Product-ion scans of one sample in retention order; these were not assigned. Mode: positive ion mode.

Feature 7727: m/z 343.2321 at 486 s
above 33% of base peak	58.062; 72.078; 176.094; 215.131; 221.116; 221.129; 262.887; 263.140; 343.231
8-33%	84.077; 95.058; 98.033; 100.071; 115.039; 116.063; 122.064; 128.065; 129.099

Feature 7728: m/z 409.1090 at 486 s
above 33% of base peak	197.101
8-33%	84.052; 151.092; 180.075; 181.063; 288.065; 296.059
below 8%	69.067; 84.057; 105.050; 134.075; 151.068; 162.062; 168.065; 180.066; 196.067; 197.066; 221.087

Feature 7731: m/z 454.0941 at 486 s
above 33% of base peak	110.033; 120.048; 128.048; 179.055; 225.064; 242.098
8-33%	110.039; 110.078; 152.037; 157.064; 188.040; 206.053; 224.068; 231.055; 242.063; 303.076; 322.036

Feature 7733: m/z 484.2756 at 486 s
above 33% of base peak	484.279
below 8%	84.078; 130.051; 131.040; 177.028; 178.084; 211.032; 231.048; 235.019; 240.172; 351.239; 355.084; 369.235; 369.270; 411.230

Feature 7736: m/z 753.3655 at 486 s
above 33% of base peak	86.092; 120.060; 346.117; 395.145; 648.263; 753.357

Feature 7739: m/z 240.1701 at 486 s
above 33% of base peak	58.068; 70.062; 84.084; 128.100; 176.068; 240.169

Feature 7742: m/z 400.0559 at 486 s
above 33% of base peak	97.026; 102.051; 136.067; 137.061; 188.059; 200.048; 250.087; 251.095; 284.062
8-33%	56.049; 102.061; 136.056; 137.074; 163.043; 188.046; 242.057; 251.128; 299.099

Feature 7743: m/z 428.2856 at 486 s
above 33% of base peak	136.064
8-33%	348.070
below 8%	84.047; 97.030; 122.028; 123.032; 130.044; 131.048; 131.059; 145.058; 177.032; 178.033; 231.040; 232.042; 235.019; 298.045; 299.062; 330.067

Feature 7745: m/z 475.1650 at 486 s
above 33% of base peak	167.081; 183.077; 185.090; 227.101; 342.144; 377.080
8-33%	70.061; 70.072; 102.051; 125.065; 129.099; 182.078; 195.069; 195.084; 199.097; 213.075; 213.089; 227.109

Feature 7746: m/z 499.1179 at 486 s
above 33% of base peak	177.037; 192.023; 224.007; 257.064; 287.097; 298.050; 326.048; 348.057; 481.148; 490.256; 490.751; 490.779

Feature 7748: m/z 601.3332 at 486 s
above 33% of base peak	407.228
8-33%	70.062; 90.053; 129.106; 159.071; 175.117; 178.078; 195.112; 213.116; 213.126; 245.121; 310.175; 407.185; 407.270; 485.984; 504.247; 504.291

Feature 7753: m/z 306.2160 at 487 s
above 33% of base peak	46.065; 58.063; 84.083; 128.100; 130.040; 261.160

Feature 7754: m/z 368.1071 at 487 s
above 33% of base peak	70.059; 84.039; 88.037; 97.030; 101.064; 110.069; 130.051; 156.071; 184.070; 252.107

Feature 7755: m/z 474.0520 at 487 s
above 33% of base peak	182.080; 376.068; 394.082
8-33%	97.048; 129.098; 136.059

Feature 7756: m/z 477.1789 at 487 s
above 33% of base peak	90.056; 102.047; 130.041; 170.046; 184.072; 196.063; 201.084; 219.094; 259.091; 348.138

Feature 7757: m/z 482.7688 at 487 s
above 33% of base peak	70.061; 115.079; 129.096; 227.099; 330.070

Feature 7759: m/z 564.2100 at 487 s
above 33% of base peak	70.062; 86.091; 97.031; 102.050; 133.091; 195.072; 201.073; 205.084; 213.068; 213.093; 278.153; 296.862; 296.945; 316.115; 342.126; 360.124; 367.150; 450.010

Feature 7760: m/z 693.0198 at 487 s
above 33% of base peak	70.065; 72.078; 86.099; 97.028; 129.104; 186.051; 289.015; 307.027; 307.037; 366.209; 386.984; 483.036; 595.020; 595.071; 675.031

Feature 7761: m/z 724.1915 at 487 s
above 33% of base peak	724.197
8-33%	186.070; 595.130; 595.160; 706.253

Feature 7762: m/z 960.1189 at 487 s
above 33% of base peak	960.114
8-33%	136.066; 330.059; 330.075; 807.052; 942.146
below 8%	86.088; 86.099; 313.127; 501.008; 556.114; 636.066; 709.071; 954.609; 955.700

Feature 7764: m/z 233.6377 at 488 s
above 33% of base peak	123.053; 161.087
8-33%	58.063; 67.056; 84.039; 106.023; 142.073; 161.075; 162.084; 162.096

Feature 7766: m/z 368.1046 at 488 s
above 33% of base peak	70.065; 88.035; 101.057; 101.066; 106.029; 110.067; 111.042; 130.044; 134.025; 152.037; 156.078; 175.117; 184.067

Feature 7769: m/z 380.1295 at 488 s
above 33% of base peak	70.067; 84.042; 120.059; 233.022; 259.100; 275.033; 278.071; 293.092

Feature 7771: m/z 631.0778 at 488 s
above 33% of base peak	147.111
8-33%	130.086
below 8%	84.042; 84.078; 87.053; 95.048; 102.053; 112.047; 116.066; 118.087; 129.096; 185.086; 201.100; 270.147; 340.086; 401.210; 427.009; 428.003

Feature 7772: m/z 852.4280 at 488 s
above 33% of base peak	852.440
8-33%	72.080; 86.092; 136.071; 204.091; 204.101; 325.105; 366.139; 366.160; 368.118; 440.247; 448.961; 482.230; 494.200; 610.288; 611.312; 847.687; 847.949

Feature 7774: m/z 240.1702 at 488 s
above 33% of base peak	58.064; 84.080; 98.979; 128.113; 195.117; 223.933; 224.234; 225.901; 226.051; 226.259; 226.866; 227.902

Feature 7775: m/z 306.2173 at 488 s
above 33% of base peak	46.061; 58.061; 84.083; 86.095; 128.101; 306.215

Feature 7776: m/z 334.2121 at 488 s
above 33% of base peak	58.062; 76.042; 84.046; 97.024; 102.054; 130.049; 132.008; 142.042; 146.017; 146.027; 172.043; 184.076; 187.066; 188.051; 200.044; 256.965; 298.877; 306.222

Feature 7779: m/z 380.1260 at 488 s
above 33% of base peak	70.063; 88.038; 99.053; 126.056; 142.081; 147.017; 168.040; 168.065; 184.074; 185.074; 213.117; 293.104; 380.131

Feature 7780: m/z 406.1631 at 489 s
above 33% of base peak	102.057; 130.052; 148.065
8-33%	84.044; 98.029; 214.068; 260.062; 277.099
below 8%	97.028; 112.056; 168.067; 195.066; 196.059; 231.099; 241.078; 242.068; 259.089; 260.076

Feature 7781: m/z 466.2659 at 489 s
above 33% of base peak	84.077; 136.071; 174.040; 200.933; 216.996; 254.121; 289.999; 296.947; 296.966; 386.163; 394.265; 394.302

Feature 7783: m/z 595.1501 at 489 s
above 33% of base peak	126.058; 595.156
8-33%	86.091; 177.030; 241.083; 288.060; 297.160; 391.052; 466.080; 466.111

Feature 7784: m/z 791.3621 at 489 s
above 33% of base peak	129.101; 387.144; 387.163; 486.222; 693.075; 702.265; 791.364

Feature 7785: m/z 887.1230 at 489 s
above 33% of base peak	278.057; 380.120; 428.029; 428.046; 460.081; 460.093; 478.104
8-33%	159.059; 204.074; 222.093; 341.105; 366.120; 384.128; 478.131; 546.217; 814.370

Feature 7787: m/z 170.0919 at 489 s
above 33% of base peak	72.083
8-33%	70.066
below 8%	42.036; 44.051; 56.047; 57.061; 83.062; 124.092

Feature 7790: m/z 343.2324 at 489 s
above 33% of base peak	58.063; 70.062; 72.076; 84.079; 84.087; 86.061; 100.069; 128.066; 156.070; 175.126; 179.098; 184.061; 207.109; 215.139; 245.024; 245.039; 263.140; 263.151

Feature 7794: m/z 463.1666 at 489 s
above 33% of base peak	130.041; 205.075; 271.090; 334.121
8-33%	76.034; 84.043; 85.025; 102.058; 148.055; 187.064; 188.055; 196.063; 231.093; 241.080; 259.093; 317.082; 341.998; 463.173

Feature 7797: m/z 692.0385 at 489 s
above 33% of base peak	112.046; 112.054; 306.060; 692.033; 692.047
8-33%	70.063; 86.099; 97.028; 185.071

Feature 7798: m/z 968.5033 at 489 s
above 33% of base peak	484.971; 644.914; 964.219

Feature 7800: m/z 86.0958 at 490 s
above 33% of base peak	56.052

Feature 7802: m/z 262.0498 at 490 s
above 33% of base peak	86.097; 184.964
8-33%	158.947
below 8%	56.046; 60.082; 70.032; 71.074; 97.031; 130.093; 140.941; 166.055; 166.958; 182.084; 202.980; 244.031; 244.044; 244.057; 262.049

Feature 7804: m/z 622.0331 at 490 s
above 33% of base peak	136.056; 507.993
8-33%	232.083; 410.023; 410.054; 428.020; 490.004; 506.037; 604.010; 604.059
below 8%	70.072; 97.021; 141.103; 176.992; 428.064; 506.926; 524.042; 524.074

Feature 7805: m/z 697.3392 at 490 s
above 33% of base peak	70.068; 72.081; 86.090; 86.099; 136.072; 171.117; 199.107; 226.111; 341.172; 342.146; 359.138; 359.168; 366.149; 405.013; 550.099; 556.293; 557.248; 604.155

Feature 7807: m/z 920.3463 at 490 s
above 33% of base peak	528.187; 920.345
8-33%	70.059; 86.091; 104.053; 174.060; 190.073; 204.081; 268.107; 298.098; 357.141; 393.156; 528.158; 528.216; 546.201; 758.271; 758.310; 902.337

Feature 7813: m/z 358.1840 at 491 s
above 33% of base peak	184.073
8-33%	71.073; 85.077; 86.099; 98.984; 125.000
below 8%	56.049; 60.081; 70.067; 72.084; 80.972; 84.078; 104.106; 142.083; 152.070; 156.144; 175.122; 203.044

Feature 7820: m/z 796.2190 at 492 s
above 33% of base peak	184.074
below 8%	86.097; 355.065; 367.156; 409.082; 484.093; 484.106; 796.215

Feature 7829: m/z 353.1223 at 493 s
above 33% of base peak	184.073
8-33%	86.097
below 8%	60.082; 124.996

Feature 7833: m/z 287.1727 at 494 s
above 33% of base peak	104.107
below 8%	45.036; 60.081

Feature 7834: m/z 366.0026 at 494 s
above 33% of base peak	104.113; 126.053; 138.053
8-33%	86.092; 104.096; 288.921; 306.931

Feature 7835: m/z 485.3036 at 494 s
above 33% of base peak	97.027
8-33%	84.083; 112.052; 113.056; 184.065; 227.058; 227.067; 256.074; 280.151; 339.239; 352.251; 356.077; 426.225
below 8%	69.036; 72.077; 98.986; 142.089; 152.064

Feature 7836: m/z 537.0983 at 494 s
above 33% of base peak	136.061; 437.165; 508.006
8-33%	130.049; 159.062; 177.034; 293.102; 306.077; 330.067; 335.087; 410.020; 419.113; 428.044; 464.150; 517.098
below 8%	84.046; 147.060; 148.074

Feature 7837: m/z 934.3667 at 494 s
above 33% of base peak	934.356
8-33%	204.085; 407.188; 528.178; 528.197; 772.301; 772.340
below 8%	168.063; 184.069; 196.114; 366.109; 366.133; 367.113; 367.148; 407.154; 528.239; 569.211; 610.278

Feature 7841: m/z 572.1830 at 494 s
above 33% of base peak	104.109; 389.115
8-33%	184.076; 206.061
below 8%	146.982; 220.068; 287.185; 330.039; 330.057; 330.067; 367.134; 387.916; 387.927; 403.104; 403.124; 403.141; 513.108

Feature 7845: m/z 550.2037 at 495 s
above 33% of base peak	104.107; 367.142
8-33%	184.074
below 8%	198.091; 287.171

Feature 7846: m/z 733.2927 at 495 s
above 33% of base peak	367.150; 550.195
8-33%	184.078; 287.180; 733.290
below 8%	104.101; 198.091; 310.187; 365.991; 367.083; 368.142; 370.083; 381.173; 389.129; 470.210; 470.246; 548.482; 548.518

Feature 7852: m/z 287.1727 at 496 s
above 33% of base peak	104.107
below 8%	60.083

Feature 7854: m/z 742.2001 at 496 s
above 33% of base peak	484.130; 613.176; 724.182; 742.194
8-33%	355.076; 538.125; 595.171; 667.138; 667.168; 724.155
below 8%	104.107; 355.097; 367.148; 409.067; 484.266; 595.102; 649.168; 667.211

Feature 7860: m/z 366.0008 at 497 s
above 33% of base peak	138.050; 138.060; 144.064; 168.067
8-33%	70.059; 84.044; 96.043; 97.024; 101.054; 137.090; 138.063; 138.069; 184.080; 186.068; 204.086; 306.936

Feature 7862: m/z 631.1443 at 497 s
above 33% of base peak	184.072
8-33%	104.101
below 8%	60.080; 71.071; 86.095; 98.981; 124.986; 125.005; 147.113; 166.067; 367.131; 368.142; 389.123; 389.137; 533.058; 533.094; 613.158; 614.119

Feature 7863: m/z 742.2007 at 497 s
above 33% of base peak	484.123; 613.161; 742.209
8-33%	355.073; 409.090; 595.163; 724.185
below 8%	184.072; 185.078; 231.033; 288.060; 367.142; 367.150; 466.092; 538.115; 538.135; 667.138; 667.182

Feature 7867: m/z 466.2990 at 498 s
above 33% of base peak	184.072; 466.302
8-33%	104.106
below 8%	84.076; 86.095; 98.984; 105.112; 124.995; 185.072; 185.080; 198.079; 198.091; 206.046; 351.222; 351.259; 368.023; 368.133; 369.229

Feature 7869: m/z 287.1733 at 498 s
above 33% of base peak	104.108
below 8%	60.080

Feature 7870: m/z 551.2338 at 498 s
above 33% of base peak	104.108; 367.137; 368.150
8-33%	105.107; 184.072; 185.082
below 8%	86.100; 198.092; 287.175; 288.167; 394.042; 453.085

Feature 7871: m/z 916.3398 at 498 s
above 33% of base peak	733.262; 916.333
8-33%	287.168; 367.128; 550.194
below 8%	104.104; 104.111; 184.066; 368.144; 470.215; 470.255; 564.212; 653.316; 653.338; 720.721; 730.981; 731.038; 747.275

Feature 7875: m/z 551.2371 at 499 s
above 33% of base peak	104.104; 367.136; 368.139
8-33%	105.109; 184.070; 185.074
below 8%	86.097; 147.113; 198.086; 199.092; 288.186; 366.986; 367.010; 453.090

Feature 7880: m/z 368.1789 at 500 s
above 33% of base peak	184.076; 185.078
8-33%	104.107; 105.109
below 8%	60.081; 86.098; 87.099; 124.997; 199.086

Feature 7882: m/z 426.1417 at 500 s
above 33% of base peak	184.074
below 8%	84.076; 86.096; 104.108; 114.055; 123.080; 128.108; 206.052; 214.089; 240.182

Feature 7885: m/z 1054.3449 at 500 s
above 33% of base peak	1054.338
below 8%	184.074; 367.139; 368.139; 870.296; 1049.339; 1051.005

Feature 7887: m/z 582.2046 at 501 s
above 33% of base peak	184.076; 250.102; 399.146
8-33%	136.057; 298.093
below 8%	86.092; 102.051; 136.074; 138.058; 198.086; 264.090; 367.117; 386.112; 389.103; 399.188

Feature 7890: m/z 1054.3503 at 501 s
above 33% of base peak	1054.351
below 8%	184.070; 367.125; 367.155; 1051.018; 1051.059; 1051.091

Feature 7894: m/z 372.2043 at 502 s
above 33% of base peak	184.076
8-33%	130.086; 189.134; 189.161
below 8%	60.083; 84.080; 86.093; 86.105; 89.064; 97.995; 98.981; 104.105; 123.056; 125.004; 136.060; 185.078; 186.079; 239.918

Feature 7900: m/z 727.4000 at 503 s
above 33% of base peak	727.405
8-33%	367.141
below 8%	86.093; 104.107; 184.064; 184.077; 185.072; 368.135; 389.111; 389.136; 531.070; 550.206; 550.239; 572.206; 588.155; 599.283; 629.017; 683.279

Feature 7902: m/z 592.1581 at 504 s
above 33% of base peak	409.092; 533.080; 592.162
8-33%	184.072; 350.027; 474.012; 515.075; 515.107; 574.157
below 8%	70.062; 72.079; 86.094; 198.090; 423.102; 441.110; 456.005; 489.057; 515.126

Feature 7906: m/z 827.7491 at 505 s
above 33% of base peak	827.753
below 8%	106.052; 129.102; 619.307; 773.655; 773.667; 810.264; 810.412; 810.572; 810.596; 818.440; 819.184; 824.921; 825.079; 825.131; 825.240; 825.353; 825.502

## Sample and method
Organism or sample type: Homo sapiens
Mass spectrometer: ABI Sciex 6600 TripleTOF
Material: Cultured cells
Strain: PLC/PRF/5 (PLC) hepatocellular carcinoma cell line
Genotype: circLARP2 knockout
Run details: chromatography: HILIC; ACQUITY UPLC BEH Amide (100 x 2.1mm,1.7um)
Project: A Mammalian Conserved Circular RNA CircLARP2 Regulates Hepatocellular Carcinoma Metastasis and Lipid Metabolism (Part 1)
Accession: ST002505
